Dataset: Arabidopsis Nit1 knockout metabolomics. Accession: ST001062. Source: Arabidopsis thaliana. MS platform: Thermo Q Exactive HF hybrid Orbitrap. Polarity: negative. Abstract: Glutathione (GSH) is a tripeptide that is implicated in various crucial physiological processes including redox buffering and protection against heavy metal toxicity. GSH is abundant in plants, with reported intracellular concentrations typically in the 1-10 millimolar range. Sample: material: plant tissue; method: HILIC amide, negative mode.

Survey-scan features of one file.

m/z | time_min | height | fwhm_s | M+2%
341.1091 | 9.36 | 3.0e6 | 3 | 2
537.0632 | 9.36 | 7.3e5 | 2 | -
231.9315 | 9.36 | 6.3e5 | 6 | -
112.9844 | 9.36 | 4.3e5 | 9 | -
115.0025 | 9.37 | 1.6e6 | 6 | -
209.0298 | 9.37 | 4.1e5 | 6 | -
111.0076 | 9.37 | 2.8e5 | 4 | -
404.1048 | 9.38 | 4.2e6 | 2 | 3
507.1569 | 9.38 | 3.3e5 | 2 | -
71.0125 | 9.38 | 2.7e5 | 8 | -
135.0480 | 9.39 | 1.1e6 | 5 | -
445.1933 | 9.39 | 7.2e5 | 4 | -
496.1789 | 9.39 | 3.1e5 | 2 | -
179.0553 | 9.40 | 2.5e6 | 5 | -
174.1006 | 9.40 | 2.4e6 | 4 | -
521.3282 | 9.40 | 2.3e6 | 3 | -
149.0446 | 9.40 | 2.3e6 | 4 | -
271.0815 | 9.40 | 1.8e6 | 4 | -
156.0769 | 9.40 | 1.8e6 | 3 | -
236.0998 | 9.40 | 1.4e6 | 4 | -
393.2220 | 9.40 | 1.3e6 | 2 | -
567.3339 | 9.40 | 1.3e6 | 3 | -
209.0662 | 9.40 | 1.1e6 | 4 | -
584.3243 | 9.40 | 9.6e5 | 4 | -
253.0566 | 9.40 | 8.6e5 | 4 | -
163.0604 | 9.40 | 7.9e5 | 4 | -
619.3054 | 9.40 | 7.7e5 | 4 | -
154.9976 | 9.40 | 7.2e5 | 4 | -
695.4409 | 9.40 | 6.4e5 | 2 | -
410.2120 | 9.40 | 6.2e5 | 3 | -
241.0918 | 9.40 | 3.1e5 | 6 | -
498.1470 | 9.40 | 3.1e5 | 3 | -
356.1709 | 9.40 | 2.7e5 | 5 | -
91.0024 | 9.41 | 2.0e6 | 5 | -
197.0545 | 9.42 | 6.8e5 | 4 | -
105.0181 | 9.42 | 6.0e5 | 4 | -
87.0074 | 9.42 | 3.6e5 | 33 | -
104.0341 | 9.43 | 4.1e5 | 20 | -
403.1209 | 9.43 | 3.5e5 | 5 | -
607.2471 | 9.43 | 3.4e5 | 2 | -
217.0574 | 9.43 | 2.8e5 | 2 | -
115.0025 | 9.44 | 1.9e6 | 1 | -
355.0883 | 9.44 | 3.7e5 | 2 | -
71.0125 | 9.44 | 3.6e5 | 21 | -
299.0958 | 9.44 | 3.0e5 | 3 | -
241.0118 | 9.44 | 1.2e6 | 2 | -
566.1579 | 9.45 | 4.3e6 | 2 | 6
677.2745 | 9.45 | 4.4e5 | 3 | -
669.2110 | 9.45 | 3.7e5 | 2 | -
637.1832 | 9.45 | 3.7e5 | 2 | -
549.1678 | 9.46 | 4.2e6 | 2 | 6
115.0025 | 9.46 | 2.2e6 | 17 | -
147.0289 | 9.46 | 1.5e6 | 20 | -
601.1396 | 9.46 | 1.2e6 | 3 | 5
231.9315 | 9.46 | 5.8e5 | 5 | -
503.1619 | 9.46 | 5.6e5 | 2 | -
254.0154 | 9.46 | 4.5e5 | 10 | -
91.0024 | 9.47 | 2.0e6 | 5 | -
273.0383 | 9.47 | 6.3e5 | 2 | -
184.9850 | 9.47 | 5.3e5 | 6 | -
111.0076 | 9.47 | 3.0e5 | 4 | -
145.0972 | 9.48 | 2.4e6 | 1 | -
154.0612 | 9.48 | 7.7e5 | 2 | -
274.1047 | 9.48 | 5.0e5 | 2 | -
282.0654 | 9.49 | 2.8e5 | 2 | -
135.0288 | 9.51 | 2.1e6 | 16 | -
128.0342 | 9.51 | 1.9e6 | 29 | -
101.0232 | 9.51 | 1.5e6 | 5 | -
151.0061 | 9.51 | 1.1e6 | 5 | -
194.9459 | 9.51 | 9.9e5 | 5 | -
192.0225 | 9.51 | 7.4e5 | 18 | -
159.9643 | 9.51 | 6.5e5 | 8 | -
175.0240 | 9.51 | 5.9e5 | 24 | -
176.9352 | 9.51 | 4.8e5 | 6 | -
207.0142 | 9.51 | 3.6e5 | 17 | 17
334.1259 | 9.51 | 3.3e5 | 3 | -
163.0240 | 9.51 | 3.0e5 | 20 | -
195.0333 | 9.51 | 2.7e5 | 21 | -
223.0457 | 9.51 | 7.6e5 | 15 | -
112.9844 | 9.51 | 4.5e5 | 3 | -
229.0117 | 9.51 | 2.7e5 | 3 | -
247.0571 | 9.52 | 5.1e5 | 3 | -
181.9465 | 9.53 | 3.2e5 | 12 | -
135.0479 | 9.54 | 5.0e5 | 6 | -
131.0815 | 9.54 | 4.0e6 | 3 | -
91.0024 | 9.54 | 2.0e6 | 26 | -
146.9650 | 9.54 | 2.0e6 | 3 | -
134.0165 | 9.54 | 1.3e6 | 12 | -
294.0833 | 9.54 | 1.1e6 | 7 | 2
89.0231 | 9.54 | 5.3e5 | 31 | -
271.1050 | 9.54 | 2.7e5 | 5 | -
258.0385 | 9.55 | 3.9e6 | 2 | 1
78.9577 | 9.55 | 5.7e5 | 7 | -
356.9998 | 9.57 | 8.7e5 | 6 | 2
519.0527 | 9.57 | 3.4e5 | 5 | -
260.0260 | 9.57 | 3.4e5 | 6 | -
289.0332 | 9.59 | 2.2e6 | 4 | 6
151.0061 | 9.59 | 8.9e5 | 9 | -
387.0104 | 9.59 | 2.6e5 | 4 | -
422.0880 | 9.61 | 2.3e6 | 3 | 2
260.0890 | 9.61 | 4.2e5 | 4 | -
459.1361 | 9.61 | 3.3e5 | 2 | -
404.1048 | 9.65 | 2.1e6 | 2 | 4
387.1147 | 9.65 | 1.3e6 | 2 | -
341.1090 | 9.65 | 4.9e5 | 3 | -
439.0863 | 9.65 | 4.7e5 | 2 | -
101.0232 | 9.66 | 1.3e6 | 6 | -
342.0879 | 9.66 | 4.4e5 | 3 | -
305.0451 | 9.67 | 1.4e6 | 18 | 4
357.1042 | 9.67 | 3.2e5 | 4 | -
662.1032 | 9.68 | 8.0e5 | 2 | 6
540.0542 | 9.68 | 5.0e5 | 2 | -
221.0300 | 9.69 | 3.6e6 | 10 | 2
129.0182 | 9.69 | 7.7e5 | 10 | -
203.0192 | 9.69 | 6.3e5 | 10 | -
325.0778 | 9.69 | 4.5e5 | 4 | -
453.0664 | 9.69 | 2.9e5 | 4 | -
418.0844 | 9.69 | 2.7e5 | 4 | -
455.0814 | 9.69 | 2.7e5 | 4 | -
322.0182 | 9.71 | 8.3e5 | 4 | 2
356.9999 | 9.72 | 1.0e6 | 4 | -
399.0463 | 9.72 | 4.5e5 | 2 | -
615.1189 | 9.73 | 1.0e6 | 4 | 7
481.0603 | 9.73 | 4.9e5 | 3 | -
78.9577 | 9.73 | 4.2e5 | 10 | -
89.0231 | 9.73 | 3.6e5 | 2 | -
319.0308 | 9.73 | 3.5e5 | 19 | -
301.0203 | 9.73 | 2.9e5 | 8 | -
355.0884 | 9.73 | 2.0e6 | 5 | 3
500.1019 | 9.73 | 6.0e5 | 2 | -
198.0167 | 9.74 | 2.9e5 | 5 | -
593.0898 | 9.75 | 2.5e6 | 2 | 6
83.2645 | 9.75 | 3.5e5 | 2 | -
689.1558 | 9.75 | 2.7e5 | 2 | -
447.0041 | 9.76 | 3.2e6 | 2 | 7
334.9750 | 9.76 | 2.8e6 | 2 | 10
667.1270 | 9.76 | 2.3e6 | 2 | -
372.9671 | 9.76 | 1.3e6 | 2 | -
101.0232 | 9.76 | 1.3e6 | 4 | -
469.0329 | 9.76 | 5.9e5 | 2 | -
320.9593 | 9.76 | 3.9e5 | 2 | -
375.0174 | 9.76 | 3.8e5 | 2 | -
114.9319 | 9.76 | 3.3e6 | 3 | -
113.9354 | 9.76 | 4.9e5 | 3 | -
308.9958 | 9.76 | 4.4e5 | 2 | -
322.9750 | 9.76 | 4.2e5 | 3 | -
146.9649 | 9.80 | 8.2e5 | 2 | -
269.0546 | 9.80 | 2.8e6 | 3 | 2
96.9683 | 9.81 | 1.7e6 | 3 | -
132.0292 | 9.81 | 9.6e5 | 11 | -
135.0288 | 9.81 | 7.7e5 | 3 | -
643.1738 | 9.81 | 3.5e5 | 3 | 9
209.0299 | 9.83 | 2.2e6 | 4 | 2
606.0754 | 9.83 | 1.4e6 | 2 | 5
261.0729 | 9.83 | 7.6e5 | 5 | -
129.0182 | 9.83 | 6.4e5 | 5 | -
302.1359 | 9.83 | 4.4e5 | 6 | -
89.0231 | 9.83 | 3.6e5 | 7 | -
260.1253 | 9.84 | 4.4e5 | 2 | -
111.0076 | 9.84 | 3.6e5 | 4 | -
289.1156 | 9.84 | 8.3e5 | 2 | -
79.9559 | 9.87 | 8.2e5 | 2 | -
97.9581 | 9.87 | 3.8e6 | 3 | -
97.2221 | 9.87 | 7.1e5 | 3 | -
96.6966 | 9.87 | 7.1e5 | 3 | -
198.9267 | 9.87 | 7.0e5 | 2 | -
95.8027 | 9.87 | 5.6e5 | 4 | -
198.9182 | 9.87 | 5.1e5 | 5 | -
259.8395 | 9.87 | 4.9e5 | 3 | -
178.9120 | 9.87 | 4.7e5 | 3 | -
198.2956 | 9.87 | 3.4e5 | 2 | -
191.6433 | 9.87 | 3.2e5 | 3 | -
232.8831 | 9.88 | 5.1e5 | 6 | -
97.2215 | 9.88 | 4.9e5 | 3 | -
96.6972 | 9.88 | 4.8e5 | 4 | -
195.6773 | 9.88 | 4.2e5 | 4 | -
95.8036 | 9.89 | 3.5e5 | 4 | -
216.9090 | 9.90 | 4.3e6 | 6 | -
218.9049 | 9.90 | 3.7e5 | 6 | -
194.1813 | 9.90 | 3.5e5 | 5 | -
330.8419 | 9.90 | 2.9e5 | 6 | -
535.0375 | 9.90 | 4.0e5 | 2 | -
194.8801 | 9.92 | 5.4e5 | 1 | -
314.8771 | 9.92 | 4.4e5 | 6 | -
128.0342 | 9.93 | 1.8e6 | 2 | -
101.0232 | 9.93 | 1.4e6 | 27 | -
336.8590 | 9.93 | 3.8e5 | 4 | -
79.9560 | 9.93 | 2.9e5 | 2 | -
91.0024 | 9.94 | 2.0e6 | 6 | -
165.0396 | 9.95 | 3.9e6 | 3 | -
282.9532 | 9.95 | 9.6e5 | 2 | -
115.0025 | 9.95 | 7.4e5 | 3 | -
147.0289 | 9.95 | 6.0e5 | 3 | -
184.9850 | 9.95 | 5.8e5 | 2 | -
149.0445 | 9.95 | 3.9e5 | 2 | -
314.8645 | 9.95 | 3.4e5 | 2 | -
135.0288 | 9.95 | 3.0e5 | 3 | -
231.9314 | 9.95 | 2.9e5 | 4 | -
191.0191 | 9.96 | 3.6e6 | 2 | -
318.9978 | 9.96 | 2.6e6 | 2 | -
195.0504 | 9.96 | 1.1e6 | 2 | -
306.9979 | 9.96 | 9.7e5 | 1 | -
221.0300 | 9.96 | 7.2e5 | 2 | -
209.0299 | 9.96 | 7.1e5 | 3 | -
293.0187 | 9.96 | 5.8e5 | 2 | -
359.0404 | 9.96 | 5.6e5 | 2 | -
305.0451 | 9.96 | 4.1e5 | 2 | -
261.0730 | 9.96 | 4.0e5 | 2 | -
259.0131 | 9.96 | 3.8e5 | 2 | -
304.9822 | 9.96 | 3.8e5 | 2 | -
263.0079 | 9.96 | 2.9e5 | 2 | -
146.9650 | 9.98 | 9.5e5 | 2 | -
259.0225 | 9.98 | 6.5e5 | 4 | -
418.0434 | 9.98 | 5.5e5 | 4 | -
164.9341 | 9.99 | 6.8e5 | 4 | 15
114.9876 | 10.00 | 4.4e6 | 2 | 13
302.1360 | 10.00 | 3.6e6 | 3 | 2
130.9826 | 10.00 | 2.5e6 | 3 | 16
386.9397 | 10.00 | 6.8e5 | 3 | 39
115.9884 | 10.00 | 5.1e5 | 3 | -
70.9975 | 10.00 | 2.8e5 | 3 | -
210.9403 | 10.00 | 2.7e5 | 4 | -
324.1054 | 10.00 | 5.9e5 | 2 | 14
284.1254 | 10.00 | 4.7e5 | 3 | -
262.9303 | 10.00 | 2.7e5 | 3 | 57
91.0024 | 10.01 | 1.9e6 | 5 | -
165.9390 | 10.01 | 4.7e5 | 5 | 43
148.9681 | 10.01 | 4.4e5 | 5 | 15
279.9206 | 10.01 | 3.4e5 | 4 | 45
100.9324 | 10.01 | 3.2e5 | 7 | -
182.9294 | 10.04 | 7.6e5 | 5 | -
425.0812 | 10.04 | 3.6e5 | 2 | -
184.9266 | 10.04 | 3.5e5 | 5 | 10
96.9684 | 10.07 | 1.0e6 | 10 | -
214.8796 | 10.07 | 7.8e5 | 3 | 21
241.8989 | 10.07 | 5.8e5 | 3 | -
243.8991 | 10.07 | 3.5e5 | 3 | -
187.8604 | 10.07 | 3.3e5 | 3 | -
240.9020 | 10.07 | 3.1e5 | 3 | -
254.0155 | 10.09 | 5.6e5 | 18 | -
165.0396 | 10.10 | 3.9e6 | 3 | 1
611.1458 | 10.10 | 2.7e6 | 2 | 10
195.0505 | 10.10 | 2.0e6 | 3 | 1
275.0412 | 10.10 | 7.2e5 | 3 | -
209.0299 | 10.10 | 6.8e5 | 3 | 7
221.0300 | 10.10 | 5.8e5 | 3 | 6
132.0292 | 10.10 | 4.9e5 | 7 | -
305.0452 | 10.10 | 4.6e5 | 2 | -
175.0241 | 10.10 | 3.3e5 | 13 | -
633.1141 | 10.10 | 2.9e5 | 2 | 26
191.0192 | 10.11 | 2.8e6 | 3 | 1
115.0025 | 10.11 | 4.6e5 | 3 | -
261.0730 | 10.11 | 3.6e5 | 3 | -
319.0309 | 10.11 | 3.2e5 | 3 | -
112.9846 | 10.21 | 4.9e5 | 2 | -
115.0025 | 10.21 | 3.0e5 | 2 | -
184.9850 | 10.21 | 3.5e5 | 16 | -
132.0292 | 10.21 | 3.3e5 | 4 | -
243.8992 | 10.29 | 6.6e5 | 10 | -
245.8948 | 10.29 | 2.8e5 | 10 | -
146.9603 | 10.30 | 3.2e5 | 2 | -
91.0024 | 10.31 | 1.8e6 | 18 | -
133.0132 | 10.32 | 4.6e5 | 7 | -
146.9612 | 10.33 | 5.3e5 | 6 | -
175.9587 | 10.34 | 4.5e5 | 17 | -
178.9483 | 10.35 | 3.1e5 | 15 | -
208.9360 | 10.37 | 1.8e6 | 11 | -
304.9143 | 10.37 | 9.1e5 | 12 | -
321.9044 | 10.37 | 5.4e5 | 18 | -
338.8946 | 10.37 | 3.4e5 | 20 | -
197.8893 | 10.37 | 3.2e5 | 21 | -
191.9457 | 10.40 | 1.0e6 | 38 | -
96.9589 | 10.48 | 3.1e5 | 5 | -
101.0232 | 10.49 | 1.3e6 | 10 | -
161.0447 | 10.49 | 3.8e5 | 47 | -
162.8382 | 10.50 | 2.9e5 | 35 | -
96.9685 | 10.58 | 6.0e5 | 3 | -
96.9589 | 10.58 | 2.6e5 | 3 | -
213.8828 | 10.59 | 4.5e5 | 27 | -
170.8325 | 10.59 | 4.5e5 | 30 | -
101.0232 | 10.60 | 1.2e6 | 7 | -
160.8411 | 10.60 | 3.0e5 | 35 | -
96.9589 | 10.62 | 2.7e5 | 5 | -
240.9020 | 10.63 | 8.6e5 | 60 | -
168.8355 | 10.64 | 3.0e5 | 28 | -
172.8294 | 10.64 | 2.7e5 | 24 | -
101.0232 | 10.65 | 1.1e6 | 2 | -
112.9845 | 10.75 | 5.2e5 | 3 | -
201.8474 | 10.75 | 3.0e5 | 59 | -
187.8604 | 10.76 | 2.8e6 | 159 | -
189.8574 | 10.76 | 1.7e6 | 159 | 16
197.8516 | 10.76 | 1.4e6 | 61 | 50
101.0232 | 10.76 | 1.3e6 | 6 | -
195.8547 | 10.76 | 1.2e6 | 61 | -
96.9684 | 10.76 | 6.3e5 | 12 | -
141.8670 | 10.76 | 3.0e5 | 21 | -
101.0232 | 10.79 | 1.2e6 | 3 | -
112.9846 | 10.82 | 4.8e5 | 3 | -
101.0232 | 10.84 | 1.2e6 | 6 | -
96.9684 | 10.93 | 6.3e5 | 32 | -
191.0191 | 10.98 | 3.5e6 | 88 | 2
133.0132 | 10.98 | 1.3e6 | 52 | -
224.9085 | 10.99 | 4.8e5 | 128 | -
101.0232 | 11.12 | 1.3e6 | 13 | -
224.8709 | 11.12 | 4.6e5 | 86 | -
132.8668 | 11.12 | 2.8e5 | 5 | -
101.0232 | 11.21 | 1.1e6 | 5 | -
101.0232 | 11.28 | 1.1e6 | 2 | -
101.0232 | 11.35 | 1.1e6 | 4 | -
222.8739 | 11.43 | 4.6e5 | 89 | -
101.0232 | 11.44 | 1.3e6 | 5 | -
112.9845 | 11.44 | 5.8e5 | 29 | -
132.8668 | 11.44 | 3.3e5 | 18 | -
101.0232 | 11.49 | 1.2e6 | 4 | -
96.9684 | 11.53 | 5.2e5 | 14 | -
133.0133 | 11.57 | 6.5e5 | 3 | -
190.9279 | 11.59 | 5.1e5 | 91 | -
178.9771 | 11.60 | 6.5e5 | 38 | -
161.0447 | 11.63 | 3.3e5 | 57 | -
132.8668 | 11.64 | 2.9e5 | 5 | -
180.9728 | 11.65 | 9.3e5 | 40 | -
146.9377 | 11.65 | 4.3e5 | 66 | -
206.9723 | 11.65 | 4.5e5 | 46 | -
154.9733 | 11.66 | 2.9e5 | 38 | -
96.9684 | 11.70 | 4.7e5 | 3 | -
101.0232 | 11.73 | 1.0e6 | 3 | -
239.9036 | 11.75 | 1.1e6 | 89 | -
101.0232 | 11.78 | 1.1e6 | 3 | -
133.0132 | 11.78 | 7.7e5 | 9 | -
122.8929 | 11.78 | 3.0e5 | 104 | -
103.9188 | 11.78 | 2.9e5 | 7 | -
216.8766 | 11.79 | 3.1e6 | 128 | -
96.9684 | 11.79 | 4.7e5 | 5 | -
132.8668 | 11.79 | 3.2e5 | 10 | -
195.9054 | 11.81 | 2.2e6 | 87 | -
146.9377 | 11.81 | 4.0e5 | 10 | -
168.8862 | 11.82 | 1.4e6 | 124 | -
101.0232 | 11.82 | 1.2e6 | 5 | -
96.9685 | 11.86 | 3.5e5 | 3 | -
170.8833 | 11.87 | 4.4e5 | 105 | -
101.0232 | 11.88 | 1.1e6 | 3 | -
103.9188 | 11.88 | 2.7e5 | 7 | -
141.8670 | 11.88 | 2.7e5 | 136 | -
132.8668 | 11.90 | 3.1e5 | 3 | -
101.0232 | 11.91 | 1.0e6 | 5 | -
212.8843 | 11.94 | 6.5e5 | 110 | -
146.9377 | 11.94 | 3.2e5 | 33 | -
132.8668 | 11.95 | 3.2e5 | 3 | -
101.0232 | 12.02 | 1.1e6 | 5 | -
132.8668 | 12.02 | 3.6e5 | 8 | -
103.9188 | 12.02 | 2.7e5 | 10 | -
275.9974 | 12.03 | 2.7e5 | 119 | -
186.8970 | 12.08 | 2.8e5 | 126 | -
101.0232 | 12.09 | 1.1e6 | 4 | -
101.0232 | 12.14 | 1.0e6 | 2 | -
132.8668 | 12.14 | 3.0e5 | 7 | -
91.0024 | 12.19 | 2.0e6 | 162 | -
132.8668 | 12.24 | 2.9e5 | 6 | -
101.0232 | 12.24 | 1.0e6 | 10 | -
96.9684 | 12.28 | 3.4e5 | 5 | -
101.0232 | 12.38 | 9.7e5 | 7 | -
96.9684 | 12.38 | 3.3e5 | 3 | -
96.9684 | 12.42 | 3.2e5 | 5 | -
101.0232 | 12.46 | 1.0e6 | 3 | -
132.8668 | 12.46 | 2.9e5 | 16 | -
101.0232 | 12.50 | 1.1e6 | 7 | -
96.9684 | 12.52 | 3.0e5 | 8 | -
96.9684 | 12.67 | 2.8e5 | 5 | -
162.9390 | 12.67 | 3.2e5 | 25 | -
101.0232 | 12.77 | 9.9e5 | 3 | -
161.0447 | 12.77 | 3.3e5 | 23 | -
162.9390 | 12.79 | 3.4e5 | 5 | -
101.0232 | 12.82 | 9.5e5 | 3 | -
101.0232 | 12.87 | 9.2e5 | 1 | -
101.0232 | 12.91 | 9.8e5 | 6 | -
162.9390 | 12.95 | 4.5e5 | 11 | -
161.0446 | 12.95 | 3.2e5 | 3 | -
101.0232 | 12.98 | 1.0e6 | 4 | -
162.9390 | 13.06 | 4.6e5 | 6 | -
101.0232 | 13.14 | 9.4e5 | 5 | -
161.0447 | 13.14 | 3.0e5 | 12 | -
162.9390 | 13.20 | 5.0e5 | 10 | -
161.0447 | 13.20 | 3.1e5 | 2 | -
101.0232 | 13.22 | 8.5e5 | 5 | -
161.0446 | 13.25 | 2.8e5 | 2 | -
161.0447 | 13.28 | 2.8e5 | 4 | -
162.9390 | 13.33 | 5.3e5 | 7 | -
101.0232 | 13.34 | 8.2e5 | 5 | -
112.9845 | 13.37 | 4.6e5 | 3 | -
91.0024 | 13.38 | 2.0e6 | 55 | -
231.9433 | 13.44 | 1.3e6 | 100 | -
243.8990 | 13.44 | 1.3e6 | 184 | -
316.9212 | 13.44 | 6.2e5 | 95 | -
245.8948 | 13.44 | 5.3e5 | 183 | -
401.8990 | 13.44 | 3.9e5 | 76 | -
417.8731 | 13.44 | 2.8e5 | 77 | -
101.0232 | 13.45 | 8.6e5 | 3 | -
161.0447 | 13.45 | 2.7e5 | 8 | -
209.9487 | 13.50 | 1.8e6 | 81 | -
112.9846 | 13.51 | 4.4e5 | 2 | -
